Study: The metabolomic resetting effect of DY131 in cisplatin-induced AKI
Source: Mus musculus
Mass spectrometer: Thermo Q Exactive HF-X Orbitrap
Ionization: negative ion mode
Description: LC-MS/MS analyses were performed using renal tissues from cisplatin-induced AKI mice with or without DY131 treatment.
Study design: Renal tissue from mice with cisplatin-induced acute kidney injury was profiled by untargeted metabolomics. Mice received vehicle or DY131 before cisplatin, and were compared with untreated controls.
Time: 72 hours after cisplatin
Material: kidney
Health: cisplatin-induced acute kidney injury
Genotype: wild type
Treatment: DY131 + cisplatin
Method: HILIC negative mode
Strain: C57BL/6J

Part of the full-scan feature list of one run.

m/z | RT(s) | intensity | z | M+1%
132.945 | 336 | 1.1e5 | - | -
176.034 | 336 | 6.6e4 | - | -
490.857 | 337 | 8.3e4 | - | -
137.034 | 337 | 6.5e4 | - | -
688.809 | 338 | 2.1e5 | - | -
884.761 | 338 | 2.1e5 | - | -
882.764 | 338 | 2.1e5 | - | -
143.969 | 338 | 1.8e5 | - | -
786.787 | 338 | 1.8e5 | - | -
410.909 | 338 | 1.7e5 | - | -
590.830 | 338 | 1.6e5 | - | -
980.742 | 338 | 1.5e5 | - | -
604.863 | 338 | 1.5e5 | - | -
392.879 | 338 | 1.2e5 | - | -
294.902 | 338 | 1.0e5 | - | -
312.932 | 338 | 8.6e4 | - | -
112.998 | 338 | 8.6e4 | - | -
137.995 | 339 | 1.3e5 | - | -
314.980 | 339 | 5.7e4 | - | -
109.051 | 340 | 1.6e5 | - | -
179.037 | 340 | 9.4e4 | - | -
233.154 | 340 | 2.5e4 | - | -
147.029 | 341 | 3.8e4 | - | -
206.154 | 341 | 3.5e4 | - | -
150.055 | 341 | 2.8e4 | - | -
175.983 | 342 | 1.1e5 | - | -
167.012 | 342 | 4.1e4 | - | -
131.994 | 342 | 3.6e4 | - | -
193.071 | 342 | 2.6e4 | - | -
92.024 | 342 | 2.6e4 | - | -
229.082 | 342 | 2.4e4 | - | -
253.092 | 343 | 1.1e5 | - | -
125.899 | 343 | 6.6e4 | - | -
105.018 | 343 | 5.6e4 | - | -
237.091 | 343 | 1.4e4 | - | -
142.050 | 344 | 5.1e4 | - | -
199.097 | 344 | 2.5e4 | - | -
202.025 | 344 | 2.5e4 | - | -
432.814 | 344 | 1.6e4 | - | -
162.939 | 345 | 6.2e4 | - | -
165.040 | 345 | 4.1e4 | - | -
236.860 | 345 | 2.9e4 | - | -
334.838 | 345 | 2.1e4 | - | -
123.901 | 346 | 1.4e5 | - | -
132.867 | 346 | 2.8e4 | - | -
280.236 | 346 | 2.6e4 | - | -
160.910 | 346 | 2.2e4 | - | -
252.892 | 346 | 2.1e4 | - | -
183.973 | 346 | 1.3e4 | - | -
137.023 | 347 | 4.1e4 | - | -
211.082 | 347 | 3.9e4 | - | -
203.022 | 347 | 2.8e4 | - | -
156.066 | 347 | 2.2e4 | - | -
241.216 | 347 | 1.8e4 | - | -
145.049 | 348 | 2.5e4 | - | -
278.929 | 348 | 1.7e4 | - | -
183.004 | 348 | 1.0e4 | - | -
303.232 | 349 | 1.8e4 | - | -
195.050 | 349 | 1.2e4 | - | -
376.906 | 349 | 1.2e4 | - | -
179.055 | 350 | 1.1e5 | - | -
129.055 | 350 | 6.6e4 | - | -
148.039 | 350 | 4.1e4 | - | -
228.080 | 350 | 4.1e4 | - | -
235.981 | 350 | 2.6e4 | - | -
181.013 | 350 | 2.5e4 | - | -
118.040 | 350 | 2.5e4 | - | -
253.217 | 350 | 2.3e4 | - | -
162.055 | 350 | 2.0e4 | - | -
153.029 | 350 | 1.9e4 | - | -
234.975 | 350 | 1.6e4 | - | -
106.040 | 350 | 1.3e4 | - | -
194.081 | 350 | 1.2e4 | - | -
109.039 | 351 | 3.6e4 | - | -
308.044 | 351 | 9.6e3 | - | -
167.020 | 352 | 1.6e5 | - | -
182.031 | 352 | 3.7e4 | - | -
160.039 | 352 | 2.1e4 | - | -
418.067 | 352 | 1.7e4 | - | -
193.008 | 352 | 1.4e4 | - | -
199.169 | 352 | 1.2e4 | - | -
76.969 | 352 | 7.2e3 | - | -
171.102 | 353 | 1.2e5 | - | -
419.064 | 353 | 5.4e4 | 1 | 19
144.065 | 353 | 5.4e4 | - | -
255.109 | 353 | 5.0e4 | - | -
156.023 | 354 | 7.8e4 | - | -
243.092 | 354 | 3.1e4 | - | -
196.001 | 354 | 3.0e4 | - | -
93.033 | 354 | 1.6e4 | - | -
211.108 | 354 | 1.1e4 | - | -
170.045 | 354 | 9.3e3 | - | -
149.044 | 355 | 5.2e4 | - | -
272.161 | 355 | 3.0e4 | - | -
299.005 | 355 | 1.3e4 | - | -
214.011 | 355 | 1.1e4 | - | -
205.082 | 356 | 4.8e4 | - | -
217.108 | 356 | 3.2e4 | - | -
428.071 | 356 | 1.8e4 | - | -
207.050 | 356 | 1.6e4 | - | -
240.035 | 356 | 1.1e4 | - | -
108.044 | 357 | 1.1e4 | - | -
236.918 | 357 | 1.1e4 | - | -
94.029 | 359 | 4.0e4 | - | -
185.081 | 359 | 4.0e4 | - | -
169.061 | 359 | 1.3e4 | - | -
186.112 | 359 | 1.0e4 | - | -
71.013 | 359 | 7.9e3 | - | -
163.024 | 360 | 1.7e5 | - | -
145.061 | 360 | 1.4e5 | - | -
240.098 | 360 | 3.1e4 | - | -
264.040 | 360 | 2.7e4 | - | -
78.958 | 360 | 2.5e4 | - | -
241.119 | 360 | 2.5e4 | - | -
199.035 | 361 | 8.7e4 | - | -
174.991 | 361 | 7.0e4 | - | -
91.029 | 361 | 2.3e4 | - | -
212.092 | 362 | 1.2e4 | - | -
150.041 | 363 | 3.7e4 | - | -
127.896 | 363 | 2.5e4 | - | -
269.212 | 363 | 1.8e4 | - | -
220.007 | 363 | 1.7e4 | - | -
234.007 | 363 | 1.6e4 | - | -
227.201 | 363 | 1.6e4 | - | -
310.174 | 363 | 9.3e3 | - | -
192.989 | 364 | 6.6e4 | - | -
190.015 | 364 | 2.9e4 | - | -
216.050 | 364 | 1.9e4 | - | -
331.126 | 365 | 3.5e4 | - | -
273.084 | 366 | 8.2e4 | - | -
252.054 | 366 | 3.7e4 | - | -
430.129 | 366 | 3.1e4 | - | -
237.061 | 366 | 2.1e4 | - | -
192.066 | 366 | 1.6e4 | - | -
133.013 | 367 | 5.5e4 | - | -
309.170 | 367 | 5.3e4 | - | -
96.968 | 367 | 4.7e4 | - | -
537.664 | 367 | 4.3e4 | 2 | 76
254.015 | 367 | 4.2e4 | - | -
173.986 | 367 | 3.0e4 | - | -
79.956 | 367 | 2.8e4 | - | -
315.081 | 367 | 2.0e4 | - | -
525.663 | 368 | 9.0e4 | - | -
258.109 | 368 | 2.1e4 | - | -
429.126 | 369 | 1.8e5 | - | -
110.024 | 370 | 7.4e4 | - | -
129.018 | 371 | 1.2e5 | - | -
109.051 | 371 | 1.2e5 | - | -
252.046 | 372 | 1.9e5 | - | -
120.037 | 372 | 1.2e5 | - | -
246.980 | 372 | 2.4e5 | - | -
328.984 | 372 | 2.4e5 | - | -
176.034 | 372 | 6.5e4 | - | -
172.957 | 373 | 1.7e5 | - | -
103.039 | 373 | 1.5e5 | - | -
123.901 | 376 | 1.4e5 | - | -
158.042 | 376 | 8.9e4 | - | -
125.899 | 376 | 5.5e4 | - | -
206.154 | 376 | 4.0e4 | - | -
166.050 | 376 | 3.8e4 | - | -
131.034 | 377 | 1.5e5 | - | -
102.018 | 378 | 3.9e4 | - | -
174.991 | 379 | 4.6e4 | - | -
79.956 | 380 | 3.3e4 | - | -
218.006 | 380 | 2.9e4 | - | -
227.067 | 381 | 9.7e4 | - | -
242.079 | 381 | 4.3e4 | - | -
241.094 | 381 | 2.6e4 | - | -
253.217 | 381 | 1.8e4 | - | -
159.029 | 382 | 5.5e4 | - | -
139.050 | 383 | 1.6e4 | - | -
167.118 | 383 | 1.2e4 | - | -
290.019 | 384 | 1.9e5 | - | -
265.083 | 384 | 1.6e5 | - | -
71.013 | 384 | 6.0e4 | - | -
146.023 | 384 | 3.7e4 | - | -
228.087 | 384 | 3.4e4 | - | -
132.029 | 384 | 2.5e4 | - | -
320.038 | 384 | 2.5e4 | - | -
431.071 | 384 | 1.8e4 | - | -
357.089 | 384 | 1.4e4 | - | -
193.035 | 385 | 6.2e4 | - | -
145.050 | 385 | 5.5e4 | - | -
235.953 | 385 | 4.6e4 | - | -
105.018 | 385 | 4.5e4 | - | -
150.041 | 385 | 4.1e4 | - | -
232.013 | 385 | 4.0e4 | - | -
196.994 | 385 | 3.5e4 | - | -
191.019 | 385 | 3.0e4 | - | -
292.016 | 385 | 2.9e4 | - | -
208.934 | 385 | 2.2e4 | - | -
302.073 | 385 | 2.2e4 | - | -
76.028 | 385 | 2.1e4 | - | -
212.092 | 385 | 2.0e4 | - | -
232.924 | 385 | 1.7e4 | - | -
148.969 | 385 | 1.6e4 | - | -
325.184 | 385 | 1.5e4 | - | -
398.124 | 385 | 1.5e4 | - | -
313.931 | 385 | 1.3e4 | - | -
213.051 | 385 | 4.4e4 | - | -
